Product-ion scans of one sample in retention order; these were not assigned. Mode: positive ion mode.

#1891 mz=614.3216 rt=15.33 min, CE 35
356.8406 273, 403.8473 126, 484.0546 57, 545.6023 47, 552.1874 202,
558.2950 275, 560.9977 71, 569.3188 57, 573.0179 404, 573.8787 222,
574.5798 62, 577.8907 153, 586.9682 433, 594.7816 298, 596.0478 999,
597.4209 899, 599.2041 141, 611.4837 212

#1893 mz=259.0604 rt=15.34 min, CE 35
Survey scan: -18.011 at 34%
109.0170 32, 129.0858 39, 170.9973 42, 174.0133 117, 174.9353 66,
183.0917 34, 184.8835 114, 191.1601 71, 203.1160 65, 218.0287 872,
226.9963 239, 230.9077 228, 235.9720 89, 236.8307 49, 241.0304 999,
245.0767 58

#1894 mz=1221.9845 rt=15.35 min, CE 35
654.0145 46, 766.0103 47, 778.0974 55, 867.0483 109, 878.2294 159,
879.0922 68, 890.3345 133, 978.0885 250, 979.1530 77, 990.0525 432,
991.1425 138, 1090.1582 999, 1091.1350 91

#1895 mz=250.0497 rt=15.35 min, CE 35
172.9669 49, 179.9702 44, 209.0387 999, 226.9048 305, 232.1177 44,
233.9937 67

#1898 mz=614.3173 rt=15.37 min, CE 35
233.0278 53, 242.9985 39, 375.7335 34, 484.0340 207, 567.8289 153,
568.7323 90, 570.8862 183, 576.0613 283, 579.0657 49, 590.2857 197,
596.1467 999, 597.0025 216, 597.6962 75

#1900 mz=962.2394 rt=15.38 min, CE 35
877.5419 258, 916.6567 407, 945.1899 232, 950.2600 999

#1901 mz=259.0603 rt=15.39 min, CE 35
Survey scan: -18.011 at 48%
129.0531 30, 173.7875 38, 175.0487 73, 185.0026 94, 196.9182 36,
202.9220 79, 212.9895 57, 217.9830 999, 222.2661 51, 227.0400 118,
231.0273 37, 239.1226 34, 240.2087 279, 240.9891 906, 241.7650 51

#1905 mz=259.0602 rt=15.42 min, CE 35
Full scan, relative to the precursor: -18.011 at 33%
129.0013 58, 142.9617 31, 159.0492 35, 171.1805 32, 173.8563 67,
174.8780 65, 177.1568 72, 184.9993 196, 203.2207 81, 213.1640 41,
217.0664 50, 218.0230 999, 226.9602 120, 228.0314 32, 229.2714 55,
231.1717 208, 232.1195 47, 236.1768 64, 240.2835 167, 241.1643 817,
241.9959 37, 244.9745 54

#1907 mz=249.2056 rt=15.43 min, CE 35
101.1186 34, 114.9609 282, 117.0025 101, 132.9941 42, 172.9693 999,
174.9802 119, 191.0665 34, 193.0840 75, 203.1020 55, 205.0625 60,
206.8875 48, 207.9123 110, 208.9235 137, 216.8733 36, 220.9688 42,
231.0016 506

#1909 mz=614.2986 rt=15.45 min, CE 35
278.1129 350, 382.1866 250, 528.4766 163, 545.9687 178, 565.4537 358,
572.8315 624, 582.2149 999, 587.4599 544, 590.4019 418, 596.3630 223,
597.0318 185

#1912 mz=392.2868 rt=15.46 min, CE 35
148.9723 999, 150.0516 326, 163.0453 100, 166.9419 347, 257.2382 74,
261.0222 119, 262.0523 89, 279.0768 260, 279.8192 275, 287.2089 106,
318.3488 94, 346.1105 186, 347.4167 223, 350.8732 347, 351.7700 150,
354.8012 107, 357.1454 56, 361.7534 64, 363.9148 67, 368.9295 88,
373.9734 578, 375.9765 65

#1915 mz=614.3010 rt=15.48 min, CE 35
174.9323 216, 199.0595 68, 226.2663 79, 376.8308 297, 464.2977 226,
488.2938 178, 567.2728 120, 568.2227 363, 569.1391 415, 581.2358 209,
583.9745 595, 584.7186 269, 595.2840 188, 596.0087 999, 599.9724 79

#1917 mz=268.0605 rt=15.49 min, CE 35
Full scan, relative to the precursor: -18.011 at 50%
94.9883 37, 211.0933 94, 212.0713 999, 224.1803 40, 226.9386 227,
244.9201 153, 249.9645 600, 250.9694 55, 252.0217 81

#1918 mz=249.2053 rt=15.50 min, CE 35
101.0201 87, 114.9569 329, 117.0206 148, 133.1180 54, 173.1498 999,
174.9544 123, 193.0844 80, 203.0254 80, 204.9599 35, 207.9534 119,
208.9865 73, 219.0804 39, 221.0945 93, 231.0537 440

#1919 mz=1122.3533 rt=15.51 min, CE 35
434.0940 32, 655.2687 36, 666.2526 37, 678.4885 50, 766.2079 42,
767.1497 48, 778.2001 170, 779.2202 75, 790.2610 55, 878.0787 196,
879.2238 101, 890.1299 318, 891.2236 63, 971.0096 50, 990.2043 999,
991.2012 210

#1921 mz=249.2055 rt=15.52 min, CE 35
100.8527 61, 115.0097 235, 117.0305 89, 137.1579 44, 160.9013 37,
172.9253 999, 175.1162 44, 178.9359 37, 189.0520 33, 191.2105 40,
193.0510 85, 203.0660 74, 205.0541 40, 208.0120 97, 208.9125 101,
226.0293 33, 231.0363 439

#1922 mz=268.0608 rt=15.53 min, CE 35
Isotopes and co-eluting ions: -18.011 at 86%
212.1026 999, 226.9789 308, 244.8233 52, 250.1026 393, 252.1434 56,
268.0587 47

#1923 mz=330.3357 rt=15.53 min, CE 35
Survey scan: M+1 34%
102.0933 37, 105.9805 48, 289.0459 51, 297.9966 31, 312.3072 999,
313.0890 56

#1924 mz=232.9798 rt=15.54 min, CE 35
191.8085 999, 194.7848 34, 209.8420 163, 215.0870 47, 218.0039 139

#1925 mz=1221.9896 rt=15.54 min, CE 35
766.0282 40, 778.2321 71, 867.2233 30, 878.1173 158, 879.1846 41,
890.2151 195, 978.2181 194, 990.1919 302, 991.3799 55, 1090.1823 999,
1091.1611 67

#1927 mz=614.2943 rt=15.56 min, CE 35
266.9220 533, 499.2716 478, 500.9043 428, 540.3471 493, 568.7354 904,
571.0131 773, 572.1666 999, 578.1212 381, 584.8347 480, 587.8232 348,
590.9772 799, 595.2700 444, 595.9031 483, 597.0482 573, 604.9788 472

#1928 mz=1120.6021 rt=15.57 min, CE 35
877.8440 694, 990.3765 595, 1036.7339 257, 1046.5649 360, 1076.7837 510,
1087.3302 999, 1102.4784 180

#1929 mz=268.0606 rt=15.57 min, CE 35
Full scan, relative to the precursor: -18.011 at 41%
159.1599 33, 212.1068 999, 225.2275 35, 226.9465 269, 240.0465 38,
244.8291 48, 250.0143 322, 252.0181 62

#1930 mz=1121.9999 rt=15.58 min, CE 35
666.3171 60, 758.1410 79, 766.3030 77, 778.2103 253, 778.9933 131,
790.1804 51, 859.2052 40, 878.1066 270, 879.1394 76, 889.5770 94,
890.2839 307, 969.9740 31, 971.1298 42, 990.1456 999, 991.0573 156,
1008.2070 51

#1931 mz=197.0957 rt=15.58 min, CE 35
104.9379 999, 118.9709 402, 179.0527 67

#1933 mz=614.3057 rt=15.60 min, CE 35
199.9969 129, 270.8815 71, 297.2083 229, 377.0122 100, 487.4827 47,
512.4822 41, 525.3923 60, 535.3705 77, 568.2097 134, 569.9947 89,
583.6552 115, 586.6138 50, 596.1176 999, 597.0416 120, 599.8978 216

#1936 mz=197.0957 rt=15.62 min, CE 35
104.9294 999, 119.0516 348, 178.9931 56

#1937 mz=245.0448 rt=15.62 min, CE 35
171.1248 36, 199.0901 59, 201.0069 46, 204.0537 95, 217.2313 60,
227.0555 999, 228.2569 39, 232.8216 32

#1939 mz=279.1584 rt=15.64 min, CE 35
148.9557 234, 166.9854 71, 204.9055 999, 237.9510 170, 260.9367 81

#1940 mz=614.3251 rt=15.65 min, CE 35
204.9935 162, 229.1938 197, 284.9322 172, 307.2576 415, 328.0470 302,
443.2163 184, 512.8837 490, 526.5541 257, 552.2887 571, 557.1893 725,
567.9333 999, 568.8620 136, 569.7245 114, 572.1385 426, 577.7189 783,
581.7126 461, 591.4939 807, 594.0493 317, 595.6866 725, 597.0757 578,
599.0013 392, 607.2086 673

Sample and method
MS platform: LTQ-FT (Thermo Fisher Scientific)
Sample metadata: blank injection
Project: LC-MS analysis of parsley
